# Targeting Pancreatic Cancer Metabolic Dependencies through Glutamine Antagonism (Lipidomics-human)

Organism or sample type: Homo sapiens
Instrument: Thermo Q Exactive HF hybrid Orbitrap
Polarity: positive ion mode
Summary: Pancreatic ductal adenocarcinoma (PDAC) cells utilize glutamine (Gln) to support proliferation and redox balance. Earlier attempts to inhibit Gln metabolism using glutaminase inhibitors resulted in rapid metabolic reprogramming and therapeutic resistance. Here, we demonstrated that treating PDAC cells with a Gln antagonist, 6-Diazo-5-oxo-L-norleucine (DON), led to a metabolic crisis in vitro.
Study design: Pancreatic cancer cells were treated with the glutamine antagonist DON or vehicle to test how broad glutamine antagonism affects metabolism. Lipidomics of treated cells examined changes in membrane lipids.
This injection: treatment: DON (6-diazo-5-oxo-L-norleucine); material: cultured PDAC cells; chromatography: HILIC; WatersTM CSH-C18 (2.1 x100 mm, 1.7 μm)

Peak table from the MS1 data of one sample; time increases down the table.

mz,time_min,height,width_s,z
165.066,4.17,3.7e4,19,-
152.071,4.17,3.1e4,26,-
181.108,4.19,6.4e4,27,-
279.093,4.22,3.1e4,70,-
176.071,4.28,6.9e4,47,-
114.055,4.28,5.8e4,23,-
72.045,4.31,2.0e5,18,-
312.362,4.31,8.1e4,58,1
70.066,4.31,2.9e4,25,-
214.253,4.31,2.9e4,42,-
121.444,4.33,3.8e4,7,-
77.727,4.33,3.5e4,5,-
77.750,4.33,3.2e4,13,-
123.031,4.35,1.1e5,7,-
251.102,4.35,1.1e5,50,-
144.066,4.35,7.0e4,73,-
304.299,4.35,6.2e4,43,1
121.445,4.35,3.7e4,17,-
273.084,4.35,3.2e4,50,-
131.054,4.35,2.9e4,20,-
306.290,4.35,2.7e4,41,-
146.060,4.35,2.6e4,31,-
79.022,4.37,2.2e5,16,-
121.489,4.37,4.0e4,19,-
77.751,4.37,3.3e4,46,-
77.728,4.37,3.1e4,19,-
127.050,4.40,5.8e4,26,-
192.069,4.40,5.1e4,43,-
202.119,4.40,2.7e4,19,-
121.490,4.42,3.4e4,20,-
80.050,4.44,6.7e4,21,-
145.014,4.44,2.7e4,11,-
119.061,4.44,2.6e4,20,-
121.468,4.44,2.4e4,12,-
123.080,4.49,1.4e5,16,-
124.053,4.49,4.4e4,17,-
121.446,4.49,3.5e4,19,-
77.729,4.49,2.8e4,9,-
87.100,4.51,6.5e4,105,-
90.056,4.51,3.3e4,22,-
139.123,4.51,2.8e4,77,-
130.159,4.53,1.4e5,157,-
285.334,4.53,1.2e5,51,1
99.092,4.53,6.3e4,164,-
189.124,4.53,3.9e4,50,-
230.150,4.53,3.0e4,28,-
97.040,4.55,1.1e5,16,-
168.090,4.55,2.8e4,21,-
121.446,4.58,3.7e4,13,-
77.750,4.58,3.1e4,15,-
237.135,4.58,2.4e4,22,-
239.100,4.60,1.8e5,41,-
152.050,4.60,1.4e5,30,-
280.274,4.60,5.1e4,39,-
262.176,4.60,5.1e4,39,-
170.118,4.60,3.6e4,57,-
172.097,4.60,3.6e4,42,-
120.066,4.62,5.2e4,20,-
139.098,4.62,3.6e4,19,-
242.223,4.64,8.5e4,62,1
199.108,4.64,7.1e4,42,-
265.960,4.66,4.8e4,60,-
107.061,4.66,2.7e4,35,-
263.096,4.71,1.1e5,26,1
123.081,4.71,2.9e4,16,-
115.123,4.73,7.5e4,7,-
126.066,4.73,6.1e4,28,-
212.152,4.73,4.6e4,7,-
84.045,4.73,4.3e4,77,-
161.092,4.73,4.2e4,22,-
138.055,4.75,4.9e4,30,-
69.046,4.80,1.4e5,13,-
121.492,4.82,2.5e4,13,-
180.045,4.84,1.3e5,61,-
250.093,4.84,2.4e4,28,-
109.076,4.87,5.7e4,73,-
159.095,4.89,3.0e4,23,-
112.076,4.93,3.0e4,42,-
77.751,4.93,2.7e4,20,-
212.039,4.96,6.3e4,45,-
202.128,4.96,3.6e4,23,-
144.950,4.96,3.4e4,45,-
346.925,4.96,2.5e4,62,-
256.300,4.98,1.2e5,44,1
102.092,4.98,9.8e4,44,-
198.063,4.98,4.2e4,32,-
304.915,4.98,3.9e4,87,-
121.490,4.98,3.5e4,12,-
77.729,4.98,3.2e4,12,-
225.948,5.00,1.6e5,96,-
344.927,5.00,4.8e4,58,-
230.060,5.02,1.1e5,23,-
171.138,5.02,2.9e4,100,-
87.056,5.05,5.1e4,19,-
139.050,5.07,5.2e4,26,-
202.232,5.07,3.6e4,34,-
121.448,5.09,4.0e4,14,-
170.122,5.11,1.0e5,18,-
121.492,5.11,4.1e4,8,-
77.752,5.11,3.4e4,8,-
121.470,5.11,2.5e4,14,-
116.071,5.14,9.5e4,25,-
121.040,5.14,9.4e4,22,-
146.027,5.14,3.8e4,29,-
171.079,5.14,3.0e4,18,-
217.064,5.14,2.9e4,29,-
227.057,5.14,2.6e4,23,-
77.763,5.14,2.5e4,26,-
203.139,5.14,2.5e4,66,-
134.081,5.16,1.9e5,18,-
106.087,5.16,1.3e5,18,-
124.076,5.16,8.6e4,22,-
272.078,5.16,8.3e4,29,-
359.240,5.16,4.8e4,135,-
121.492,5.16,4.3e4,14,-
274.054,5.16,3.8e4,17,-
97.077,5.18,1.4e5,119,-
302.917,5.18,8.6e4,101,-
111.092,5.18,7.4e4,183,-
85.077,5.18,6.5e4,152,-
101.108,5.18,2.9e4,116,-
128.082,5.18,2.8e4,8,-
168.069,5.21,2.3e5,7,-
112.087,5.21,1.4e5,6,-
73.077,5.21,1.4e5,6,-
101.071,5.21,8.3e4,6,-
140.082,5.21,7.5e4,6,-
84.056,5.21,5.7e4,6,-
99.056,5.21,5.6e4,156,-
120.102,5.21,5.4e4,7,-
137.082,5.21,5.2e4,4,-
122.071,5.21,4.8e4,6,-
196.078,5.21,4.6e4,15,-
113.071,5.21,4.4e4,14,-
121.449,5.21,4.1e4,7,-
136.087,5.21,3.2e4,7,-
149.082,5.21,3.0e4,11,-
163.098,5.21,2.9e4,18,-
153.077,5.21,2.4e4,10,-
170.121,5.23,1.2e5,13,-
77.729,5.23,3.0e4,26,-
77.752,5.25,2.7e4,10,-
74.072,5.27,1.3e5,107,-
235.075,5.27,1.1e5,29,-
111.056,5.27,8.3e4,223,-
124.040,5.27,4.9e4,23,-
275.081,5.27,4.6e4,29,-
257.056,5.27,4.2e4,32,-
122.060,5.27,3.6e4,17,-
273.070,5.27,3.0e4,27,-
183.102,5.30,4.6e4,33,-
77.752,5.30,3.5e4,26,-
121.446,5.34,3.2e4,19,-
157.097,5.41,7.0e4,26,-
229.155,5.41,6.9e4,38,-
212.152,5.41,5.0e4,22,-
180.077,5.41,3.5e4,19,-
145.015,5.41,2.6e4,18,-
219.080,5.44,2.9e4,26,-
211.997,5.46,1.3e5,19,-
175.108,5.46,4.0e4,27,-
225.085,5.48,2.2e5,22,-
72.082,5.48,1.7e5,40,-
185.092,5.48,7.3e4,27,-
118.087,5.48,4.3e4,35,-
206.081,5.48,3.6e4,22,-
251.989,5.50,2.5e4,22,-
77.729,5.50,2.5e4,13,-
240.102,5.55,3.3e4,22,-
294.254,5.59,1.5e5,49,-
113.035,5.59,5.4e4,15,-
248.160,5.59,4.1e4,26,-
268.183,5.61,6.1e4,8,-
121.491,5.61,3.6e4,12,-
214.180,5.64,2.4e4,205,-
233.915,5.66,9.2e4,143,-
212.041,5.66,6.7e4,12,-
121.447,5.66,4.7e4,9,-
117.066,5.66,3.5e4,18,-
77.752,5.66,3.3e4,8,-
100.040,5.68,1.1e5,19,-
103.956,5.68,1.1e5,159,-
282.191,5.68,7.4e4,27,-
162.929,5.68,5.0e4,32,-
105.954,5.68,4.7e4,163,-
224.914,5.68,3.3e4,7,-
105.111,5.68,2.4e4,36,-
295.257,5.70,2.6e4,46,-
89.072,5.70,2.4e4,30,-
152.082,5.73,4.5e4,26,-
77.763,5.73,2.7e4,18,-
252.243,5.75,1.7e5,39,-
235.913,5.75,7.7e4,120,-
121.448,5.75,5.6e4,10,-
77.729,5.75,4.2e4,19,-
275.146,5.75,3.2e4,50,-
120.066,5.75,2.5e4,22,-
269.160,5.75,2.4e4,28,-
305.923,5.75,2.4e4,36,-
77.752,5.77,5.3e4,9,-
